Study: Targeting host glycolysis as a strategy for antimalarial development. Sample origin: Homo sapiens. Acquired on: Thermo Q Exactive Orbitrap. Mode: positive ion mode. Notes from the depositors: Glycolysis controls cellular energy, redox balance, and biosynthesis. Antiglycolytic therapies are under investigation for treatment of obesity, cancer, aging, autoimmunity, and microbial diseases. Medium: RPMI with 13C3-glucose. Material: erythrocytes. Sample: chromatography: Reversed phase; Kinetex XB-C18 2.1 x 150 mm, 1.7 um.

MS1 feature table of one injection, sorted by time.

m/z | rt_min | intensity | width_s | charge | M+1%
239.089 | 2.14 | 6.7e4 | 10 | - | -
245.078 | 2.14 | 6.3e4 | 21 | - | -
115.039 | 2.14 | 6.0e4 | 8 | - | -
142.061 | 2.15 | 1.0e5 | 10 | - | -
144.957 | 2.15 | 8.6e4 | 17 | - | -
65.002 | 2.15 | 8.0e4 | 8 | - | -
156.066 | 2.16 | 6.6e4 | 4 | - | -
141.055 | 2.16 | 3.5e4 | 7 | - | -
187.134 | 2.17 | 6.9e4 | 8 | - | -
79.041 | 2.18 | 2.1e5 | 12 | - | -
158.003 | 2.18 | 8.2e4 | 4 | - | -
101.035 | 2.18 | 6.9e4 | 5 | - | -
116.962 | 2.18 | 6.0e4 | 3 | - | -
195.138 | 2.19 | 7.6e4 | 10 | - | -
144.081 | 2.19 | 6.1e4 | 16 | - | -
98.513 | 2.20 | 2.7e5 | 4 | - | -
144.982 | 2.20 | 9.9e4 | 17 | - | -
97.077 | 2.20 | 5.8e4 | 3 | - | -
98.962 | 2.22 | 8.0e4 | 4 | - | -
189.127 | 2.22 | 7.6e4 | 29 | - | -
122.097 | 2.22 | 7.6e4 | 6 | - | -
170.092 | 2.22 | 3.5e4 | 6 | - | -
117.960 | 2.23 | 8.7e4 | 34 | - | -
103.059 | 2.23 | 8.2e4 | 10 | - | -
118.968 | 2.23 | 7.2e4 | 8 | - | -
73.048 | 2.23 | 7.0e4 | 17 | - | -
186.076 | 2.23 | 6.3e4 | 3 | - | -
392.287 | 2.24 | 6.5e4 | 9 | - | -
180.946 | 2.24 | 5.9e4 | 5 | - | -
91.028 | 2.25 | 1.5e5 | 30 | - | -
266.233 | 2.25 | 9.0e4 | 28 | - | -
108.001 | 2.25 | 7.1e4 | 8 | - | -
115.070 | 2.25 | 5.6e4 | 8 | - | -
98.513 | 2.26 | 2.7e5 | 4 | - | -
140.071 | 2.26 | 1.2e5 | 6 | - | -
79.042 | 2.26 | 1.1e5 | 4 | - | -
79.046 | 2.26 | 8.1e4 | 4 | - | -
142.123 | 2.26 | 3.1e4 | 3 | - | -
159.965 | 2.27 | 5.4e4 | 6 | - | -
70.515 | 2.28 | 5.9e4 | 3 | - | -
108.081 | 2.28 | 5.9e4 | 6 | - | -
140.996 | 2.29 | 8.7e4 | 14 | - | -
233.113 | 2.29 | 8.2e4 | 5 | - | -
168.066 | 2.29 | 7.1e4 | 10 | - | -
157.061 | 2.29 | 6.7e4 | 18 | - | -
183.081 | 2.31 | 6.8e4 | 8 | - | -
186.981 | 2.32 | 1.7e5 | 38 | - | -
303.058 | 2.32 | 1.6e5 | 42 | - | -
86.033 | 2.32 | 8.3e4 | 3 | - | -
133.975 | 2.32 | 7.3e4 | 15 | - | -
95.061 | 2.32 | 6.9e4 | 13 | - | -
140.046 | 2.32 | 6.6e4 | 23 | - | -
98.962 | 2.32 | 6.5e4 | 4 | - | -
170.081 | 2.32 | 6.4e4 | 22 | - | -
159.065 | 2.32 | 5.8e4 | 4 | - | -
146.961 | 2.33 | 2.8e5 | 46 | - | -
171.993 | 2.33 | 2.8e5 | 39 | - | -
140.071 | 2.33 | 1.5e5 | 6 | - | -
156.966 | 2.33 | 1.3e5 | 36 | - | -
120.024 | 2.33 | 1.1e5 | 7 | - | -
156.991 | 2.33 | 8.4e4 | 17 | - | -
185.984 | 2.33 | 7.9e4 | 20 | - | -
185.965 | 2.33 | 6.9e4 | 4 | - | -
363.253 | 2.34 | 8.0e4 | 26 | - | -
85.041 | 2.34 | 7.0e4 | 6 | - | -
165.066 | 2.34 | 5.7e4 | 5 | - | -
116.972 | 2.35 | 2.4e5 | 49 | - | -
161.970 | 2.35 | 2.3e5 | 37 | - | -
116.967 | 2.35 | 1.9e5 | 39 | - | -
125.961 | 2.35 | 1.7e5 | 34 | - | -
217.957 | 2.35 | 1.7e5 | 26 | - | -
155.974 | 2.35 | 9.5e4 | 13 | - | -
143.070 | 2.35 | 7.9e4 | 6 | - | -
116.090 | 2.35 | 7.8e4 | 12 | - | -
193.159 | 2.35 | 7.6e4 | 12 | - | -
163.148 | 2.35 | 7.2e4 | 17 | - | -
174.112 | 2.35 | 6.5e4 | 6 | - | -
195.138 | 2.35 | 6.4e4 | 4 | - | -
71.061 | 2.35 | 5.6e4 | 5 | - | -
122.020 | 2.36 | 1.1e5 | 29 | - | -
164.079 | 2.36 | 8.4e4 | 5 | - | -
213.959 | 2.36 | 7.9e4 | 8 | - | -
100.113 | 2.36 | 7.8e4 | 13 | - | -
221.973 | 2.36 | 7.6e4 | 3 | - | -
145.955 | 2.36 | 7.2e4 | 16 | - | -
163.050 | 2.36 | 6.2e4 | 7 | - | -
110.021 | 2.38 | 1.7e5 | 30 | - | -
111.969 | 2.38 | 9.5e4 | 27 | - | -
101.108 | 2.38 | 7.8e4 | 33 | - | -
163.940 | 2.39 | 1.7e5 | 23 | - | -
162.968 | 2.39 | 8.1e4 | 14 | - | -
154.967 | 2.39 | 8.0e4 | 22 | - | -
273.167 | 2.39 | 6.4e4 | 5 | - | -
176.972 | 2.40 | 2.8e5 | 42 | - | -
70.515 | 2.40 | 5.7e4 | 7 | - | -
169.977 | 2.41 | 2.3e5 | 40 | - | -
200.972 | 2.41 | 2.1e5 | 40 | - | -
181.086 | 2.41 | 7.4e4 | 16 | - | -
116.002 | 2.41 | 7.0e4 | 19 | - | -
155.118 | 2.41 | 6.1e4 | 5 | - | -
181.097 | 2.41 | 5.8e4 | 10 | - | -
193.144 | 2.42 | 7.8e4 | 19 | - | -
164.071 | 2.42 | 7.2e4 | 15 | - | -
519.139 | 2.42 | 6.3e4 | 6 | - | -
117.074 | 2.42 | 6.2e4 | 7 | - | -
392.287 | 2.42 | 5.1e4 | 5 | - | -
88.024 | 2.43 | 2.8e5 | 44 | - | -
79.003 | 2.43 | 1.7e5 | 10 | - | -
161.012 | 2.43 | 8.4e4 | 14 | - | -
189.128 | 2.43 | 7.1e4 | 9 | - | -
112.018 | 2.44 | 1.0e5 | 24 | - | -
128.020 | 2.44 | 5.1e4 | 8 | - | -
163.965 | 2.45 | 9.7e4 | 23 | - | -
308.583 | 2.45 | 9.3e4 | 8 | - | -
131.086 | 2.45 | 6.4e4 | 19 | - | -
185.129 | 2.47 | 6.6e4 | 18 | - | -
185.118 | 2.47 | 6.2e4 | 8 | - | -
116.962 | 2.47 | 5.3e4 | 4 | - | -
326.057 | 2.48 | 2.4e5 | 10 | - | -
99.532 | 2.48 | 1.6e5 | 18 | - | -
89.508 | 2.48 | 1.6e5 | 14 | - | -
116.090 | 2.48 | 7.2e4 | 8 | - | -
484.117 | 2.48 | 6.6e4 | 5 | - | -
126.092 | 2.48 | 5.5e4 | 8 | - | -
174.132 | 2.48 | 5.5e4 | 9 | - | -
131.123 | 2.49 | 8.8e4 | 12 | - | -
158.118 | 2.49 | 6.4e4 | 6 | - | -
101.035 | 2.49 | 5.9e4 | 9 | - | -
170.081 | 2.50 | 6.2e4 | 6 | - | -
126.956 | 2.50 | 5.7e4 | 6 | - | -
199.988 | 2.51 | 1.9e5 | 46 | - | -
81.020 | 2.51 | 1.7e5 | 4 | - | -
172.097 | 2.51 | 6.7e4 | 16 | - | -
186.076 | 2.51 | 6.0e4 | 3 | - | -
614.162 | 2.53 | 1.3e5 | 13 | - | -
98.962 | 2.53 | 6.2e4 | 12 | - | -
142.967 | 2.53 | 5.6e4 | 5 | - | -
79.041 | 2.54 | 1.4e5 | 17 | - | -
165.066 | 2.54 | 6.4e4 | 8 | - | -
103.051 | 2.55 | 7.0e4 | 24 | - | -
195.931 | 2.56 | 5.6e4 | 10 | - | -
182.081 | 2.56 | 5.3e4 | 15 | - | -
238.928 | 2.57 | 2.4e5 | 12 | - | -
193.930 | 2.57 | 2.4e5 | 17 | - | -
107.951 | 2.57 | 2.0e5 | 31 | - | -
210.933 | 2.57 | 1.8e5 | 14 | - | -
136.931 | 2.57 | 1.4e5 | 17 | - | -
211.941 | 2.57 | 1.3e5 | 18 | - | -
215.912 | 2.57 | 1.3e5 | 14 | - | -
153.956 | 2.57 | 1.1e5 | 11 | - | -
118.943 | 2.57 | 1.1e5 | 19 | - | -
201.008 | 2.57 | 9.7e4 | 14 | - | -
147.076 | 2.57 | 8.2e4 | 30 | - | -
131.071 | 2.57 | 6.9e4 | 5 | - | -
152.128 | 2.57 | 6.5e4 | 12 | - | -
95.061 | 2.57 | 6.1e4 | 9 | - | -
232.956 | 2.57 | 6.0e4 | 10 | - | -
73.048 | 2.57 | 5.9e4 | 6 | - | -
213.941 | 2.58 | 1.5e5 | 18 | - | -
83.022 | 2.58 | 8.6e4 | 7 | - | -
117.070 | 2.58 | 6.8e4 | 8 | - | -
225.132 | 2.59 | 5.9e4 | 6 | - | -
218.984 | 2.61 | 2.2e5 | 20 | - | -
236.957 | 2.61 | 1.2e5 | 19 | - | -
234.957 | 2.61 | 1.1e5 | 15 | - | -
223.963 | 2.61 | 1.0e5 | 20 | - | -
291.907 | 2.61 | 6.9e4 | 10 | - | -
214.945 | 2.61 | 6.5e4 | 10 | - | -
100.113 | 2.61 | 6.3e4 | 8 | - | -
79.029 | 2.63 | 2.8e5 | 8 | - | -
252.944 | 2.63 | 6.3e4 | 10 | - | -
112.087 | 2.64 | 6.9e4 | 5 | - | -
252.918 | 2.65 | 1.3e5 | 16 | - | -
228.899 | 2.65 | 9.4e4 | 16 | - | -
332.885 | 2.65 | 8.7e4 | 10 | - | -
373.098 | 2.65 | 7.9e4 | 8 | - | -
243.027 | 2.65 | 7.3e4 | 8 | - | -
131.049 | 2.65 | 6.7e4 | 14 | - | -
217.107 | 2.67 | 2.3e5 | 65 | - | -
275.935 | 2.67 | 1.9e5 | 15 | - | -
261.037 | 2.67 | 1.2e5 | 15 | - | -
229.907 | 2.67 | 9.1e4 | 15 | - | -
204.087 | 2.67 | 8.3e4 | 16 | - | -
283.019 | 2.67 | 8.2e4 | 7 | - | -
69.035 | 2.67 | 7.1e4 | 12 | - | -
131.123 | 2.70 | 8.0e4 | 6 | - | -
173.021 | 2.72 | 7.0e4 | 14 | - | -
173.117 | 2.73 | 7.4e4 | 7 | - | -
133.105 | 2.73 | 5.5e4 | 4 | - | -
120.967 | 2.74 | 1.6e5 | 14 | - | -
150.055 | 2.74 | 6.2e4 | 18 | - | -
225.132 | 2.74 | 5.3e4 | 4 | - | -
110.105 | 2.74 | 4.7e4 | 5 | - | -
117.070 | 2.75 | 5.1e4 | 3 | - | -
150.092 | 2.76 | 5.7e4 | 5 | - | -
73.048 | 2.77 | 4.8e4 | 10 | - | -
117.074 | 2.77 | 4.7e4 | 7 | - | -
163.050 | 2.78 | 6.7e4 | 13 | - | -
131.123 | 2.80 | 7.4e4 | 5 | - | -
263.053 | 2.80 | 4.8e4 | 5 | - | -
102.064 | 2.82 | 4.8e4 | 3 | - | -
105.037 | 2.83 | 1.8e5 | 27 | - | -
131.123 | 2.84 | 8.2e4 | 3 | - | -
223.169 | 2.84 | 7.8e4 | 16 | - | -
284.961 | 2.84 | 6.7e4 | 15 | - | -
273.167 | 2.84 | 6.1e4 | 6 | - | -
133.105 | 2.84 | 5.1e4 | 9 | - | -
149.017 | 2.84 | 4.8e4 | 5 | - | -
317.115 | 2.85 | 6.3e4 | 5 | - | -
281.165 | 2.85 | 5.7e4 | 5 | - | -
174.113 | 2.85 | 4.9e4 | 14 | - | -
190.050 | 2.85 | 4.7e4 | 7 | - | -
76.065 | 2.86 | 4.4e4 | 11 | - | -
152.128 | 2.86 | 4.3e4 | 9 | - | -
206.089 | 2.88 | 4.6e4 | 8 | - | -
179.143 | 2.89 | 5.3e4 | 7 | - | -
85.085 | 2.89 | 5.1e4 | 7 | - | -
126.078 | 2.89 | 4.8e4 | 7 | - | -
131.123 | 2.90 | 7.4e4 | 4 | - | -
213.941 | 2.92 | 4.8e4 | 4 | - | -
165.128 | 2.94 | 5.0e4 | 13 | - | -
